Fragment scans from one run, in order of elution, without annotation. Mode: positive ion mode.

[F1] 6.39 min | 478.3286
peak_list <- data.frame(MZ = c(244.9725, 296.1740, 305.8538, 306.9056, 335.0944, 397.1671, 403.2097, 408.9234, 415.1947, 421.8966, 425.2752, 434.2538, 435.2611, 449.2813, 451.1971, 456.2126, 475.2079, 475.3101),
  abundance = c(35.1, 41.0, 35.9, 40.2, 39.3, 37.6, 35.9, 38.5, 67.5, 42.7, 41.0, 100.0, 63.2, 53.0, 73.5, 54.7, 41.0, 45.3))

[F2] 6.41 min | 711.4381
peak_list <- data.frame(MZ = c(172.0268, 203.1726, 226.9496, 242.1155, 303.1349, 305.2205, 362.9161, 371.1562, 380.2559, 427.1317, 559.2408, 594.7638, 597.6790, 630.4109, 657.8615, 669.9354, 674.9145, 703.9566),
  abundance = c(55.1, 59.0, 97.4, 57.7, 59.0, 59.0, 56.4, 100.0, 67.9, 60.2, 65.4, 66.6, 69.2, 60.2, 60.2, 70.5, 69.2, 55.1))

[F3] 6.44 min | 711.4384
peak_list <- data.frame(MZ = c(109.1063, 137.0942, 203.1389, 217.1556, 285.2364, 341.1501, 370.1546, 385.1827, 387.1902, 401.1510, 421.0840, 423.2795, 569.2523, 595.3180, 597.8015, 707.4753, 709.4960, 711.4294),
  abundance = c(1.3, 1.6, 1.4, 1.3, 1.4, 1.3, 1.3, 1.9, 1.5, 1.4, 1.4, 1.3, 1.3, 1.5, 1.4, 2.0, 1.5, 100.0))

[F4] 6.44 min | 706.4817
peak_list <- data.frame(MZ = c(120.0161, 158.9620, 161.0788, 169.0466, 175.1520, 223.9133, 239.0758, 276.9371, 285.2436, 288.9252, 303.1388, 438.1537, 457.3224, 477.3274, 538.4750, 578.3226, 589.7866, 689.4359),
  abundance = c(85.7, 96.4, 83.9, 91.1, 91.1, 92.9, 73.2, 78.6, 75.0, 89.3, 78.6, 80.4, 100.0, 85.7, 78.6, 78.6, 78.6, 87.5))

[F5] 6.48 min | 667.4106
peak_list <- data.frame(MZ = c(219.1128, 226.9442, 231.1798, 301.1673, 306.2160, 410.8575, 509.3654, 518.2416, 535.2938, 563.3099, 564.7843, 586.8648, 587.1125, 588.3812, 590.1442, 629.4481, 665.2887, 667.4025),
  abundance = c(3.1, 3.3, 3.7, 3.3, 3.2, 3.3, 3.0, 2.9, 3.5, 3.5, 3.2, 3.9, 3.4, 2.9, 3.1, 3.6, 3.3, 100.0))

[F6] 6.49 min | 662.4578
peak_list <- data.frame(MZ = c(133.0634, 161.0990, 178.1297, 191.1849, 237.1537, 244.9042, 263.1461, 269.1841, 383.2228, 469.2887, 475.0088, 484.3697, 566.7911, 592.8107, 607.8557, 629.8974, 648.7385, 660.1561),
  abundance = c(83.3, 81.7, 75.0, 73.3, 83.3, 80.0, 78.3, 76.7, 95.0, 91.6, 73.3, 83.3, 75.0, 78.3, 78.3, 86.7, 100.0, 81.7))

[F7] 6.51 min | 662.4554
peak_list <- data.frame(MZ = c(45.0577, 149.0974, 152.9905, 153.0594, 175.1123, 177.1113, 225.1982, 257.1318, 263.1298, 277.2173, 385.1903, 458.1989, 469.8876, 515.1835, 520.7991, 544.8884, 603.4137, 606.4136),
  abundance = c(48.4, 44.3, 48.4, 54.6, 44.3, 47.4, 44.3, 43.3, 44.3, 100.0, 53.6, 61.8, 47.4, 44.3, 47.4, 49.5, 44.3, 43.3))

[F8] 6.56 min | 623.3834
peak_list <- data.frame(MZ = c(146.0998, 172.1078, 220.9425, 258.8992, 385.1724, 387.1470, 445.3716, 457.0751, 477.4747, 480.2440, 531.3780, 538.1373, 585.3582, 592.8778, 597.3824, 620.3943, 621.3759, 623.3747),
  abundance = c(6.6, 8.0, 7.0, 6.0, 6.2, 7.0, 11.0, 6.2, 6.2, 6.6, 6.2, 6.6, 6.3, 6.6, 7.0, 6.6, 8.9, 100.0))

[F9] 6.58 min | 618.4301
peak_list <- data.frame(MZ = c(110.1062, 177.1140, 217.1085, 220.9325, 280.1815, 285.1393, 285.2435, 294.9357, 301.2224, 306.2298, 307.1637, 447.4613, 459.0428, 502.8832, 560.8800, 563.3473, 606.8598, 618.4241),
  abundance = c(26.0, 20.9, 23.3, 25.1, 27.4, 20.5, 20.5, 20.0, 20.0, 20.5, 20.5, 20.0, 20.0, 20.0, 20.9, 34.0, 21.4, 100.0))

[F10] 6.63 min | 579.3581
peak_list <- data.frame(MZ = c(157.1285, 200.0764, 268.9558, 292.6953, 329.1579, 446.8896, 458.7195, 470.8378, 519.3479, 527.3137, 530.2604, 530.3246, 532.5172, 541.3718, 548.3226, 549.7120, 564.5436, 579.3496),
  abundance = c(8.5, 7.6, 8.5, 9.0, 11.1, 8.8, 8.5, 8.0, 8.5, 8.3, 8.8, 8.8, 10.4, 12.8, 7.8, 7.3, 8.0, 100.0))

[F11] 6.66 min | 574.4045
peak_list <- data.frame(MZ = c(102.0835, 216.9266, 220.9365, 227.1282, 233.1106, 233.1872, 296.1978, 366.2938, 375.8261, 389.1854, 444.3180, 496.2606, 512.7698, 536.3384, 541.3652, 544.3541, 571.2186, 571.3185),
  abundance = c(47.9, 41.2, 46.2, 40.4, 51.3, 43.7, 47.1, 39.5, 43.7, 38.7, 42.9, 42.0, 42.9, 42.0, 100.0, 45.4, 68.1, 39.5))

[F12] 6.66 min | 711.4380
peak_list <- data.frame(MZ = c(226.9524, 227.1252, 246.1229, 271.3199, 301.3015, 333.9187, 366.2982, 367.2985, 368.3060, 386.2899, 479.8645, 487.8918, 492.3013, 592.8824, 609.7302, 657.2849, 689.3094, 711.4357),
  abundance = c(6.5, 6.3, 6.4, 5.0, 5.1, 5.2, 100.0, 18.9, 6.2, 5.6, 5.4, 5.1, 5.0, 5.5, 5.1, 7.1, 5.5, 16.9))

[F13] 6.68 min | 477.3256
peak_list <- data.frame(MZ = c(175.0624, 187.0883, 288.9183, 327.0031, 366.3014, 367.3118, 369.1483, 377.3401, 388.2169, 392.1709, 407.6973, 411.2042, 422.7064, 433.2235, 447.3266, 448.2698, 474.3564, 475.7852),
  abundance = c(22.4, 18.4, 24.1, 17.1, 100.0, 18.4, 18.8, 19.2, 19.6, 20.8, 22.0, 17.5, 21.2, 22.4, 23.7, 18.0, 18.0, 21.6))

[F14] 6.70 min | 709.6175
peak_list <- data.frame(MZ = c(180.9506, 226.9519, 318.1763, 337.1049, 363.2998, 366.2989, 367.3010, 368.3108, 371.1738, 373.1392, 493.6984, 568.4174, 582.7192, 641.4614, 671.1270, 706.4680, 707.4467, 708.1085),
  abundance = c(7.5, 7.1, 6.5, 7.4, 6.3, 100.0, 26.9, 10.7, 8.3, 6.6, 6.5, 6.2, 6.3, 6.5, 6.6, 7.4, 13.1, 6.6))

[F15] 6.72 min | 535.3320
peak_list <- data.frame(MZ = c(153.0532, 213.0757, 239.0104, 290.1916, 357.9116, 358.2015, 373.1967, 387.6646, 400.2629, 424.2013, 451.9555, 466.2333, 493.2039, 497.3429, 502.7899, 514.2903, 533.3237, 535.3245),
  abundance = c(8.0, 21.3, 7.2, 6.5, 6.9, 7.1, 7.4, 9.2, 6.5, 8.3, 6.9, 7.9, 6.8, 12.0, 7.2, 7.2, 14.2, 100.0))

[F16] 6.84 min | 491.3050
peak_list <- data.frame(MZ = c(109.1043, 153.0527, 198.0871, 201.1247, 206.8510, 215.0379, 285.1329, 322.2354, 356.8997, 375.1868, 383.1533, 427.1448, 439.1916, 440.6607, 488.2973, 489.2676, 489.3636, 491.2986),
  abundance = c(4.7, 5.1, 4.7, 4.3, 4.5, 4.9, 8.0, 5.2, 4.7, 4.8, 7.0, 4.6, 4.7, 4.7, 4.4, 4.7, 4.4, 100.0))

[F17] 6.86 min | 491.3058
peak_list <- data.frame(MZ = c(93.0721, 211.0822, 214.1023, 235.1052, 260.0888, 278.2103, 278.2335, 285.2169, 356.9087, 365.1535, 388.6800, 430.2760, 437.3583, 447.1474, 472.1901, 477.2919, 488.2766, 491.2997),
  abundance = c(3.3, 4.2, 3.8, 3.1, 2.9, 2.9, 3.0, 3.0, 3.0, 3.0, 3.4, 3.4, 3.0, 4.4, 3.2, 3.1, 3.5, 100.0))

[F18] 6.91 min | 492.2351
peak_list <- data.frame(MZ = c(169.0491, 213.0785, 231.1192, 285.1696, 288.9186, 337.1411, 340.8817, 349.1569, 354.8933, 366.1458, 371.2885, 393.1725, 400.9078, 478.3364, 492.2298),
  abundance = c(2.8, 3.5, 2.5, 2.5, 2.4, 2.9, 2.6, 3.0, 2.3, 2.6, 4.3, 2.6, 2.7, 2.5, 100.0))

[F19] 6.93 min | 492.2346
peak_list <- data.frame(MZ = c(149.1388, 195.1116, 211.2121, 232.9135, 281.1684, 284.9143, 288.9215, 293.3047, 319.1529, 350.1019, 355.1011, 368.9381, 378.1214, 419.1615, 419.2730, 467.0842, 489.3615, 492.2279),
  abundance = c(2.9, 2.7, 2.7, 2.3, 2.7, 2.4, 3.6, 2.6, 2.3, 2.6, 2.5, 2.5, 2.5, 2.5, 2.7, 2.9, 2.6, 100.0))

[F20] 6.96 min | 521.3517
peak_list <- data.frame(MZ = c(111.1149, 135.0031, 155.0997, 243.1170, 246.1077, 313.2618, 320.8901, 383.2033, 421.2148, 423.7710, 431.8829, 491.2551, 494.0254, 496.3057, 498.4980, 519.0755, 519.3313, 521.3470),
  abundance = c(3.4, 3.2, 5.2, 5.5, 3.7, 3.5, 4.0, 3.2, 4.8, 3.6, 3.5, 3.3, 3.8, 4.1, 4.1, 3.9, 23.4, 100.0))

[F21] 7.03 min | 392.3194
peak_list <- data.frame(MZ = c(107.9764, 123.0784, 141.0502, 143.0899, 159.0045, 167.0371, 170.0284, 257.9972, 291.8784, 303.1524, 312.3254, 323.6545, 324.2527, 327.1542, 349.1837, 371.1503, 378.3031, 383.7251),
  abundance = c(75.4, 55.1, 68.2, 69.6, 73.9, 60.9, 58.0, 76.8, 72.5, 69.6, 55.1, 92.8, 56.5, 68.2, 56.5, 62.3, 65.2, 100.0))

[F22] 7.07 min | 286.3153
peak_list <- data.frame(MZ = c(100.0712, 109.1042, 127.1490, 133.0657, 135.0516, 141.1638, 186.0881, 187.0829, 220.9379, 229.2776, 268.2982, 284.2965, 284.3341),
  abundance = c(17.5, 13.3, 16.2, 14.9, 11.3, 14.9, 15.5, 12.3, 21.4, 12.3, 24.6, 14.2, 100.0))

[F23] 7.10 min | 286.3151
peak_list <- data.frame(MZ = c(68.0944, 88.9362, 126.0923, 127.8839, 158.8918, 183.9797, 198.8932, 201.0485, 207.0943, 220.9369, 222.2164, 222.8992, 243.8964, 260.9366, 268.2930, 269.3213, 284.3332, 286.3113),
  abundance = c(3.3, 2.5, 2.2, 2.1, 2.0, 3.1, 2.6, 2.2, 2.4, 2.2, 2.3, 2.3, 2.7, 2.7, 5.0, 2.2, 17.0, 100.0))

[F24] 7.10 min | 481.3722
peak_list <- data.frame(MZ = c(130.0724, 143.0877, 163.0787, 164.0751, 180.1042, 222.0474, 227.1166, 289.9849, 322.1532, 322.3175, 343.2003, 357.2155, 393.8832, 462.0965, 478.1757, 478.2516, 479.2557, 481.3719),
  abundance = c(8.2, 5.9, 6.0, 7.3, 7.7, 8.0, 6.9, 6.0, 5.2, 5.6, 5.9, 6.0, 6.6, 5.5, 5.9, 100.0, 56.6, 9.4))

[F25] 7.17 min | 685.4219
peak_list <- data.frame(MZ = c(50.9031, 173.1298, 185.0497, 203.0562, 211.0932, 226.9512, 244.1508, 282.1497, 311.2043, 313.2721, 453.2711, 462.7587, 497.3097, 537.6709, 588.0375, 598.2675, 667.3882, 683.4412),
  abundance = c(40.2, 42.9, 50.0, 47.3, 40.2, 65.2, 50.0, 52.7, 50.9, 51.8, 43.8, 41.1, 100.0, 42.0, 42.0, 47.3, 41.1, 91.1))

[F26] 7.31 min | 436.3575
peak_list <- data.frame(MZ = c(205.1400, 211.0673, 212.9970, 213.0725, 257.1444, 299.1536, 348.9446, 349.8149, 350.9211, 356.1364, 366.2139, 393.1957, 401.2461, 407.2189, 412.9932, 414.2315, 417.1362, 436.3531),
  abundance = c(2.0, 2.0, 1.9, 1.9, 3.2, 2.5, 2.6, 1.9, 2.4, 2.0, 2.3, 1.9, 2.0, 2.0, 1.9, 2.3, 1.9, 100.0))

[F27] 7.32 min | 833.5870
peak_list <- data.frame(MZ = c(158.9642, 200.1407, 249.1382, 288.9214, 391.8751, 395.2818, 436.3605, 437.3523, 461.4116, 492.9019, 588.6121, 663.1390, 696.8949, 743.5280, 764.7893, 789.3999, 831.6450, 833.5769),
  abundance = c(9.8, 7.7, 9.4, 14.6, 8.7, 7.6, 7.6, 12.7, 9.4, 10.3, 8.8, 9.2, 10.3, 8.1, 9.4, 8.5, 7.7, 100.0))

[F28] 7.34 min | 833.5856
peak_list <- data.frame(MZ = c(153.1233, 226.9524, 235.1536, 275.0426, 287.9178, 327.0460, 349.2234, 424.8909, 493.4013, 502.7891, 678.6417, 719.0352, 752.2727, 767.2510, 773.5486, 774.5502, 815.2862, 833.5745),
  abundance = c(3.6, 7.3, 3.8, 3.7, 4.1, 4.9, 4.3, 5.6, 3.6, 3.8, 4.3, 5.4, 4.1, 3.8, 7.5, 11.4, 4.5, 100.0))

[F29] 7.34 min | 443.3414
peak_list <- data.frame(MZ = c(136.9240, 149.0244, 183.2164, 199.0219, 233.1258, 241.0795, 255.0905, 262.8167, 270.1378, 307.1390, 312.2725, 319.1774, 323.1949, 335.0432, 362.3857, 363.1702, 367.1779, 441.3616),
  abundance = c(64.7, 73.8, 100.0, 75.4, 72.3, 64.7, 83.1, 64.7, 67.7, 73.8, 95.4, 58.5, 67.7, 64.7, 64.7, 60.0, 60.0, 73.8))

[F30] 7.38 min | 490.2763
peak_list <- data.frame(MZ = c(132.0807, 199.0871, 217.0855, 220.2102, 258.1960, 273.2051, 278.2097, 288.9298, 324.2534, 383.1610, 399.1495, 425.1900, 434.7664, 444.7221, 449.3498, 488.2502, 488.3620, 490.2717),
  abundance = c(4.7, 4.6, 5.3, 5.2, 4.5, 5.2, 4.6, 6.4, 4.8, 4.6, 6.3, 5.9, 5.5, 5.0, 5.5, 11.3, 5.4, 100.0))

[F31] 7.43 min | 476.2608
peak_list <- data.frame(MZ = c(148.0763, 204.0984, 204.9863, 226.9500, 262.1786, 277.1025, 295.1784, 335.6885, 364.6660, 380.3300, 381.2618, 388.0953, 399.7611, 434.1434, 442.2321, 446.2667, 474.2784, 474.4189),
  abundance = c(80.0, 76.7, 85.0, 71.7, 80.0, 78.4, 90.0, 100.0, 78.4, 71.7, 85.0, 80.0, 85.0, 78.4, 75.0, 73.3, 73.3, 78.4))

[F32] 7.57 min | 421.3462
peak_list <- data.frame(MZ = c(124.1273, 132.0716, 133.1050, 149.0759, 157.1037, 165.0198, 198.1393, 251.0864, 277.2159, 313.2870, 339.2863, 350.8923, 364.1808, 365.2067, 367.1257, 405.3593, 419.3309, 421.3403),
  abundance = c(9.3, 11.3, 10.5, 8.9, 8.4, 8.3, 8.3, 8.1, 9.8, 9.3, 8.6, 11.6, 8.4, 8.8, 10.5, 8.6, 8.3, 100.0))

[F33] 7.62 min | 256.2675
peak_list <- data.frame(MZ = c(97.1059, 135.0819, 158.1554, 161.1371, 166.8987, 170.1637, 183.9152, 195.1453, 195.9188, 207.1734, 237.1878, 256.2646),
  abundance = c(5.4, 5.6, 6.0, 6.0, 5.3, 9.2, 5.4, 6.5, 8.3, 4.6, 7.3, 100.0))

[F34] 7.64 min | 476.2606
peak_list <- data.frame(MZ = c(137.1503, 150.0913, 190.0835, 251.1342, 271.2231, 336.7290, 360.9299, 386.2671, 405.1548, 408.2539, 409.2492, 415.1323, 418.2910, 419.3104, 424.2305, 442.2498, 444.2262, 476.2550),
  abundance = c(1.9, 2.9, 3.4, 2.1, 2.0, 2.6, 2.1, 6.1, 2.0, 6.0, 2.1, 2.0, 2.6, 2.9, 1.9, 2.0, 2.4, 100.0))

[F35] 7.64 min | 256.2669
peak_list <- data.frame(MZ = c(107.0915, 113.0553, 138.0092, 141.0931, 149.1342, 158.1830, 181.0686, 184.9150, 187.9933, 189.1683, 190.1878, 197.1127, 215.0323, 218.9482, 237.1847, 239.0823, 241.2996, 256.2642),
  abundance = c(4.5, 3.7, 4.3, 3.2, 3.2, 3.6, 3.5, 4.4, 3.2, 4.3, 3.4, 5.5, 4.1, 4.2, 3.4, 4.2, 4.6, 100.0))

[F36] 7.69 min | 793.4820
peak_list <- data.frame(MZ = c(140.0382, 200.9805, 229.1479, 229.2262, 288.9350, 347.1897, 387.1196, 409.1647, 414.2194, 457.3431, 469.2749, 481.3696, 576.4906, 749.4645, 762.0845, 789.5366, 790.5401, 790.7646),
  abundance = c(47.0, 47.8, 48.7, 40.0, 47.8, 93.0, 43.5, 49.6, 46.1, 41.7, 100.0, 41.7, 42.6, 40.9, 42.6, 52.2, 53.9, 50.4))

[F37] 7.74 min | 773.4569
peak_list <- data.frame(MZ = c(120.9551, 135.0862, 163.1510, 171.1355, 226.9550, 286.2462, 289.2463, 341.0357, 404.8774, 408.9032, 469.8659, 592.4387, 624.4053, 646.1000, 694.3497, 728.3010, 754.4701, 767.2843),
  abundance = c(60.5, 79.1, 67.9, 64.2, 97.5, 100.0, 61.7, 60.5, 61.7, 63.0, 56.8, 77.8, 61.7, 64.2, 59.3, 69.1, 61.7, 60.5))

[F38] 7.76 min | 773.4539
peak_list <- data.frame(MZ = c(133.8656, 149.1291, 158.0901, 226.9495, 235.1631, 286.2426, 287.2601, 332.6986, 386.7247, 430.9114, 447.2973, 551.4016, 611.4642, 612.4807, 643.4581, 651.4273, 771.5626, 773.4448),
  abundance = c(4.7, 4.5, 4.6, 6.1, 4.7, 4.5, 5.5, 4.7, 5.0, 6.4, 4.9, 4.8, 5.1, 4.7, 4.6, 4.7, 9.4, 100.0))

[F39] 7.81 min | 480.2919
peak_list <- data.frame(MZ = c(117.0568, 165.0911, 218.1948, 228.2274, 243.2969, 256.2712, 279.0504, 288.9146, 350.6644, 420.2257, 448.2608, 449.2555, 450.2574, 453.7677, 462.3230, 476.7581, 478.2507, 480.2854),
  abundance = c(5.2, 5.2, 5.5, 5.7, 6.0, 5.1, 6.4, 5.0, 5.7, 5.1, 10.6, 7.2, 5.5, 5.2, 5.6, 5.9, 11.9, 100.0))

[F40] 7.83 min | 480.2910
peak_list <- data.frame(MZ = c(91.0521, 131.0535, 169.0233, 290.1474, 323.1645, 324.8874, 383.2538, 391.0331, 399.8926, 416.8523, 422.2368, 437.2336, 448.2596, 449.2638, 450.0242, 478.2467, 478.7761, 480.2853),
  abundance = c(7.6, 8.7, 6.6, 9.5, 6.8, 6.8, 6.8, 7.0, 6.8, 7.6, 6.9, 8.1, 20.8, 9.8, 9.0, 22.0, 6.6, 100.0))

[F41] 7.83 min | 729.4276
peak_list <- data.frame(MZ = c(147.1191, 149.0538, 151.0720, 163.9298, 286.2594, 310.8329, 357.1326, 440.8609, 470.2288, 519.1932, 522.3127, 548.1450, 643.2916, 656.2507, 726.4576, 727.4738, 727.8668, 729.4193),
  abundance = c(5.7, 5.0, 4.6, 4.7, 4.7, 5.3, 5.7, 5.2, 5.1, 6.0, 5.6, 5.3, 4.7, 5.5, 7.0, 7.5, 4.6, 100.0))

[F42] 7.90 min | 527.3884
peak_list <- data.frame(MZ = c(87.0194, 124.0383, 341.1205, 343.1779, 401.2784, 401.6771, 408.1956, 440.2260, 450.1803, 459.9088, 482.7855, 497.3774, 498.3672, 524.3597, 524.6046, 525.2755, 525.3491, 527.3829),
  abundance = c(2.8, 2.7, 2.9, 4.1, 4.1, 2.8, 3.3, 2.9, 2.9, 2.9, 3.2, 5.6, 2.8, 3.2, 3.3, 2.8, 2.8, 100.0))

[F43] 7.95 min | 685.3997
peak_list <- data.frame(MZ = c(137.0968, 143.0893, 157.0962, 163.9989, 173.0467, 226.9550, 280.9988, 285.2441, 286.2465, 307.1609, 315.1387, 319.1287, 469.2636, 493.3145, 506.3917, 681.4137, 682.9582, 685.3904),
  abundance = c(7.0, 8.8, 8.6, 7.1, 6.8, 7.3, 6.8, 11.2, 7.5, 7.1, 7.5, 8.6, 8.3, 9.2, 6.8, 6.8, 7.8, 100.0))

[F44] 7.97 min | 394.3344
peak_list <- data.frame(MZ = c(141.9546, 167.0451, 185.0339, 208.9081, 225.0911, 226.0683, 276.0935, 282.9029, 285.3144, 317.1869, 329.1877, 341.7202, 348.1726, 353.3376, 370.1702, 386.6545, 392.2029, 394.3299),
  abundance = c(4.6, 5.9, 5.2, 4.9, 5.1, 6.7, 5.5, 6.0, 7.0, 5.0, 6.3, 6.2, 5.5, 5.4, 5.0, 7.3, 5.2, 100.0))

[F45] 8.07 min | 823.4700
peak_list <- data.frame(MZ = c(93.0471, 145.0484, 226.9518, 340.8854, 369.1560, 561.2718, 562.2598, 609.0580, 615.3336, 649.3213, 725.3834, 726.3878, 735.7524, 737.3822, 738.4644, 820.4927, 820.6042, 821.5103),
  abundance = c(61.2, 58.8, 91.8, 60.0, 81.2, 67.0, 61.2, 57.6, 58.8, 82.3, 100.0, 62.3, 65.9, 68.2, 60.0, 68.2, 61.2, 64.7))

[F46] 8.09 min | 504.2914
peak_list <- data.frame(MZ = c(97.0958, 163.0751, 226.9483, 232.1274, 306.2445, 317.2040, 346.2699, 381.1062, 397.1830, 423.9302, 435.8072, 437.2872, 468.3144, 501.3434, 501.3755, 502.0176, 502.3748, 504.2859),
  abundance = c(4.2, 12.0, 4.7, 4.0, 8.1, 4.0, 6.2, 4.5, 3.8, 3.8, 3.8, 6.8, 5.1, 5.0, 8.4, 4.2, 5.0, 100.0))

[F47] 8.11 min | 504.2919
peak_list <- data.frame(MZ = c(93.0721, 137.0453, 163.0741, 174.0293, 207.1401, 239.0820, 281.8495, 306.2366, 313.7268, 414.2943, 436.2872, 436.3604, 449.8344, 486.5047, 501.3414, 501.3827, 502.2590, 504.2852),
  abundance = c(1.9, 1.4, 2.1, 1.4, 1.5, 1.7, 1.4, 4.4, 1.4, 1.6, 2.9, 1.7, 1.4, 1.4, 2.1, 1.9, 1.6, 100.0))

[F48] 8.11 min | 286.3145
peak_list <- data.frame(MZ = c(118.0968, 144.1034, 152.9980, 169.0156, 186.0909, 207.1372, 220.9353, 227.1585, 232.1368, 249.2265, 268.3024, 284.2927, 284.3292, 286.3117),
  abundance = c(7.1, 7.6, 5.5, 8.2, 6.5, 8.2, 6.5, 8.6, 8.5, 10.9, 4.8, 8.2, 17.7, 100.0))

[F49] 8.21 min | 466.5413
peak_list <- data.frame(MZ = c(195.0285, 198.1896, 199.0674, 279.2070, 327.0901, 335.3174, 342.2061, 357.2046, 371.1243, 399.2567, 401.1754, 423.7095, 429.2121, 448.4515, 449.4562, 449.5143, 450.4584, 466.5352),
  abundance = c(8.0, 10.0, 9.0, 8.2, 9.0, 8.2, 7.8, 8.8, 8.6, 8.0, 9.8, 8.0, 8.2, 20.9, 16.3, 10.2, 15.7, 100.0))

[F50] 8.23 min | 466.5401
peak_list <- data.frame(MZ = c(207.0715, 227.2097, 234.1148, 237.0834, 242.2833, 246.1141, 254.2781, 262.9172, 297.0723, 304.1688, 345.6562, 355.2028, 360.1815, 432.0238, 448.4485, 449.4522, 464.3022, 466.5349),
  abundance = c(6.3, 5.5, 6.4, 5.6, 5.3, 5.2, 5.1, 6.9, 6.2, 5.5, 5.2, 7.1, 5.3, 5.9, 34.5, 8.6, 5.3, 100.0))

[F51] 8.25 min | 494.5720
peak_list <- data.frame(MZ = c(130.0532, 173.0124, 229.2025, 284.9044, 288.9273, 318.7551, 323.2291, 329.0901, 357.1516, 362.9247, 373.1660, 382.3026, 419.0899, 427.2229, 436.2151, 449.0120, 492.0064, 494.5670),
  abundance = c(5.5, 4.9, 6.5, 4.7, 11.0, 5.3, 5.3, 6.5, 6.6, 4.6, 5.4, 7.8, 5.7, 4.6, 5.5, 4.6, 5.8, 100.0))

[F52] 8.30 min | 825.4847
peak_list <- data.frame(MZ = c(101.0610, 219.0982, 226.9509, 227.1857, 423.2039, 491.2660, 492.2668, 495.2078, 615.3224, 697.3893, 749.4195, 765.4048, 779.4308, 780.4279, 781.4407, 823.4610, 823.5068, 825.4747),
  abundance = c(6.7, 7.0, 11.6, 7.1, 7.3, 9.2, 9.9, 7.2, 13.1, 17.1, 9.8, 14.8, 30.0, 7.5, 12.1, 15.0, 22.5, 100.0))

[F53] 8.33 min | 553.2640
peak_list <- data.frame(MZ = c(71.0955, 95.0540, 159.0323, 163.2122, 210.1119, 215.8118, 264.2725, 278.2102, 296.8561, 336.9404, 390.2742, 419.1903, 460.0371, 536.5061, 550.2576, 551.3585, 551.6261, 553.2565),
  abundance = c(8.2, 8.5, 7.9, 8.8, 8.2, 7.9, 9.0, 8.3, 9.6, 8.2, 9.6, 12.2, 9.9, 15.7, 8.0, 19.6, 10.4, 100.0))

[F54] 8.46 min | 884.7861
peak_list <- data.frame(MZ = c(147.1154, 148.0011, 175.1702, 220.9306, 231.1431, 282.0997, 285.2399, 293.0965, 362.2948, 419.3226, 420.3285, 430.1885, 491.2688, 519.3195, 541.8131, 782.7611, 841.9885, 882.5709),
  abundance = c(7.8, 7.3, 7.5, 6.9, 7.2, 8.3, 6.7, 8.5, 6.9, 100.0, 28.9, 6.5, 7.5, 7.0, 7.2, 8.0, 7.8, 8.6))

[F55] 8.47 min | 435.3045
peak_list <- data.frame(MZ = c(94.9414, 149.1484, 197.0228, 225.1266, 246.0966, 247.1015, 288.9148, 301.1774, 306.0765, 351.1599, 365.9628, 372.0632, 382.3232, 391.3358, 391.8320, 410.3289, 416.3119, 435.2991),
  abundance = c(6.4, 7.8, 5.8, 5.0, 8.6, 5.5, 5.7, 4.8, 5.5, 5.7, 5.1, 8.0, 6.7, 5.5, 4.9, 5.5, 7.5, 100.0))

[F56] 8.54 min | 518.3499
peak_list <- data.frame(MZ = c(210.1116, 258.1346, 328.2022, 328.2491, 350.7981, 378.8565, 396.7192, 429.0215, 453.1697, 458.3096, 459.3239, 460.8391, 498.4973, 515.3528, 515.3896, 516.3685, 516.4006, 518.3485),
  abundance = c(29.2, 25.0, 24.1, 22.2, 24.1, 20.3, 23.1, 22.2, 21.2, 29.2, 26.0, 20.8, 26.0, 93.4, 39.6, 41.5, 27.8, 100.0))

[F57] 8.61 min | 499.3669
peak_list <- data.frame(MZ = c(223.1665, 226.9530, 292.9197, 310.3279, 335.3606, 362.9185, 367.1554, 368.0176, 371.2693, 378.1601, 449.5220, 463.2732, 491.7634, 496.3411, 496.8258, 497.2443, 497.8458, 499.3614),
  abundance = c(3.0, 11.4, 2.6, 2.7, 2.9, 4.5, 2.6, 2.8, 3.3, 3.9, 3.4, 3.5, 3.4, 4.3, 10.4, 2.6, 3.4, 100.0))

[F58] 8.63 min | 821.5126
peak_list <- data.frame(MZ = c(226.9489, 287.1856, 313.2825, 347.1828, 373.1078, 383.1348, 418.8775, 424.9017, 481.2038, 491.2660, 497.3068, 565.2550, 685.3534, 736.4778, 811.4786, 818.5167, 819.4827, 819.5939),
  abundance = c(46.0, 33.5, 36.0, 32.9, 50.9, 50.9, 59.6, 37.9, 33.5, 69.6, 100.0, 49.7, 85.1, 34.8, 37.9, 37.9, 40.4, 34.8))

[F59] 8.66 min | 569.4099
peak_list <- data.frame(MZ = c(149.1411, 158.9728, 205.0602, 226.9513, 288.1542, 362.9222, 379.9241, 384.7897, 391.8199, 437.8824, 453.2755, 480.8720, 504.8436, 524.1827, 533.8438, 550.4995, 552.5284, 567.3831),
  abundance = c(44.5, 47.8, 45.6, 100.0, 45.6, 73.9, 47.8, 48.9, 45.6, 45.6, 48.9, 59.8, 47.8, 53.2, 54.3, 44.5, 57.6, 57.6))

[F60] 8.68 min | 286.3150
peak_list <- data.frame(MZ = c(61.9788, 151.0105, 158.9666, 176.0612, 217.1022, 220.9353, 229.8590, 238.9460, 242.1277, 245.8979, 268.2636, 284.1991, 284.2952, 284.3430),
  abundance = c(32.5, 34.2, 35.9, 40.2, 36.8, 100.0, 34.2, 52.1, 44.4, 52.1, 63.3, 35.9, 94.0, 35.1))

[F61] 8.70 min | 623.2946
peak_list <- data.frame(MZ = c(157.0656, 292.1872, 391.1933, 479.2231, 487.2296, 499.2030, 501.2264, 503.2409, 521.2597, 527.1793, 550.2542, 552.2639, 559.2300, 561.2510, 605.2666, 606.2737, 620.7352, 623.2874),
  abundance = c(6.3, 5.7, 6.0, 5.8, 7.7, 6.3, 6.2, 13.4, 8.5, 6.9, 7.1, 6.1, 7.1, 6.2, 12.8, 7.5, 6.0, 100.0))

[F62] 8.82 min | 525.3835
peak_list <- data.frame(MZ = c(244.1227, 288.9245, 289.0970, 311.2814, 355.6631, 358.9503, 393.1914, 454.7590, 465.3003, 503.9984, 505.3752, 508.8210, 521.7432, 522.4252, 522.5980, 523.3124, 523.6006, 525.3771),
  abundance = c(1.6, 1.6, 1.5, 1.5, 1.5, 1.6, 1.6, 1.8, 2.2, 1.6, 1.6, 1.7, 2.2, 1.9, 30.7, 1.6, 29.8, 100.0))

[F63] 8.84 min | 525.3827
peak_list <- data.frame(MZ = c(270.3164, 271.3266, 309.2878, 361.4095, 386.3061, 398.9143, 401.7490, 406.8100, 434.7906, 443.4886, 446.2795, 447.8951, 458.2845, 510.5606, 522.5977, 523.2752, 523.6021, 525.3770),
  abundance = c(1.8, 1.9, 1.9, 2.3, 2.0, 2.5, 1.9, 2.3, 2.5, 2.3, 1.8, 1.8, 2.0, 2.5, 39.6, 2.1, 23.3, 100.0))

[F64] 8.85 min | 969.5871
peak_list <- data.frame(MZ = c(226.9546, 267.9843, 347.0952, 463.1416, 497.4011, 535.1644, 547.2336, 577.1938, 659.3580, 660.3662, 720.3920, 731.3736, 787.4268, 803.4817, 813.4588, 835.4893, 951.5658, 952.5674),
  abundance = c(27.1, 24.0, 36.0, 32.4, 24.0, 23.6, 48.5, 24.9, 100.0, 31.1, 24.5, 47.1, 34.2, 23.1, 23.1, 24.5, 35.6, 52.0))

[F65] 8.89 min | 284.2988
peak_list <- data.frame(MZ = c(163.1484, 170.1503, 172.1677, 174.1971, 200.9832, 202.8494, 211.0586, 211.7616, 218.9417, 221.9373, 249.1476, 251.0798, 251.3069, 256.8222, 268.2802, 278.1433, 282.2818, 284.2969),
  abundance = c(1.6, 1.4, 2.1, 1.5, 1.5, 1.4, 1.6, 2.0, 1.5, 1.6, 1.9, 1.5, 1.6, 1.6, 1.9, 1.6, 1.1, 100.0))

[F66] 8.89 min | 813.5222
peak_list <- data.frame(MZ = c(109.1062, 272.1758, 275.2010, 277.1950, 294.8944, 301.2149, 317.2046, 333.3300, 350.8912, 477.3310, 519.2960, 535.2845, 723.3956, 759.4773, 776.0005, 797.1561, 811.4968, 813.5109),
  abundance = c(7.9, 8.1, 5.9, 6.0, 6.4, 6.0, 6.0, 5.9, 6.3, 6.5, 19.5, 15.6, 7.1, 7.3, 6.5, 7.4, 6.6, 100.0))

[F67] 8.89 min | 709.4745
peak_list <- data.frame(MZ = c(158.9695, 216.9207, 293.2157, 313.2788, 391.1388, 423.3690, 424.8996, 433.9191, 437.1789, 456.1268, 572.1653, 572.3911, 669.4359, 674.5010, 679.0978, 692.4789, 707.4589, 709.4643),
  abundance = c(5.1, 5.0, 4.6, 4.6, 5.9, 5.1, 4.6, 6.2, 4.6, 5.0, 5.3, 4.6, 5.0, 5.3, 4.7, 5.4, 5.3, 100.0))

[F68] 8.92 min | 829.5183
peak_list <- data.frame(MZ = c(301.0870, 315.1114, 373.1123, 385.1796, 510.2366, 511.2509, 519.2940, 578.3112, 591.3103, 592.3105, 605.3442, 620.3607, 662.3992, 691.4077, 811.4891, 812.4980, 827.4946, 829.5076),
  abundance = c(6.8, 8.2, 6.9, 8.4, 7.7, 7.0, 19.4, 11.9, 18.8, 8.6, 10.3, 7.0, 17.3, 7.8, 7.5, 12.4, 13.3, 100.0))

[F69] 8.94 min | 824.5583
peak_list <- data.frame(MZ = c(185.0454, 243.0863, 301.0842, 315.1040, 341.1374, 425.2105, 519.2917, 520.3058, 591.3137, 605.3265, 611.4658, 661.3864, 662.3904, 702.4235, 743.4374, 811.4962, 822.4957, 824.5474),
  abundance = c(14.3, 9.7, 9.4, 8.3, 8.2, 8.0, 34.2, 9.2, 21.1, 11.3, 11.1, 9.5, 10.6, 11.0, 11.9, 8.5, 9.3, 100.0))

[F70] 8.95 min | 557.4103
peak_list <- data.frame(MZ = c(149.1362, 264.2699, 264.3002, 283.9811, 284.2964, 285.2568, 347.1962, 380.0892, 387.0766, 405.2459, 427.2552, 495.2108, 518.4978, 528.7119, 536.5093, 537.5074, 554.8735, 555.3906),
  abundance = c(50.5, 46.4, 45.4, 51.5, 50.5, 56.7, 44.3, 46.4, 44.3, 53.6, 58.7, 63.9, 100.0, 51.5, 64.9, 48.5, 43.3, 45.4))

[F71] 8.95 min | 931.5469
peak_list <- data.frame(MZ = c(117.0869, 127.0592, 226.9527, 227.9567, 256.0321, 288.9203, 313.2773, 357.1285, 366.1836, 527.8018, 588.4868, 605.4808, 620.1417, 653.3143, 654.3134, 681.3417, 770.4734, 931.5394),
  abundance = c(8.5, 8.3, 7.4, 7.6, 8.2, 7.9, 11.0, 7.7, 8.2, 9.4, 8.2, 9.9, 7.7, 35.9, 12.3, 16.7, 12.1, 100.0))

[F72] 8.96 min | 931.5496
peak_list <- data.frame(MZ = c(226.9557, 288.9346, 313.2731, 347.0856, 430.9237, 448.9136, 605.4745, 653.3065, 654.3165, 655.3171, 681.3395, 682.3465, 749.5291, 769.4774, 802.1912, 929.5253, 929.5888, 931.5391),
  abundance = c(6.2, 3.1, 4.8, 4.1, 3.4, 3.4, 3.4, 9.0, 7.2, 4.3, 7.2, 4.0, 3.8, 3.9, 3.5, 3.1, 3.7, 100.0))

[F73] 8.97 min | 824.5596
peak_list <- data.frame(MZ = c(335.2610, 373.1062, 385.1828, 499.2513, 519.2900, 567.3297, 578.3110, 591.3119, 605.3303, 633.3653, 647.3784, 648.3807, 701.4146, 702.4302, 743.4317, 783.4633, 811.4935, 821.5048),
  abundance = c(33.4, 32.9, 32.0, 31.7, 92.5, 26.5, 30.0, 90.2, 32.3, 30.0, 55.6, 28.5, 57.1, 37.5, 62.8, 100.0, 46.4, 25.9))

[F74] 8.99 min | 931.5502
peak_list <- data.frame(MZ = c(150.1364, 237.1623, 255.0711, 269.1703, 273.1053, 313.2733, 355.2840, 421.1442, 547.4311, 560.8270, 653.3193, 654.3199, 681.3808, 714.4955, 861.5517, 896.5875, 929.6259, 931.5384),
  abundance = c(5.1, 4.8, 5.1, 4.6, 4.6, 5.2, 4.8, 6.2, 4.4, 4.4, 14.1, 6.3, 8.9, 4.9, 5.1, 5.9, 4.5, 100.0))

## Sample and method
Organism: Cyanobacteria
Instrument: maXis
Preparation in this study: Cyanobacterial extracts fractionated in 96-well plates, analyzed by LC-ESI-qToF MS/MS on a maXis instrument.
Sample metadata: method: LC-ESI-qToF MS/MS, maXis
Data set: Cyanobacteria
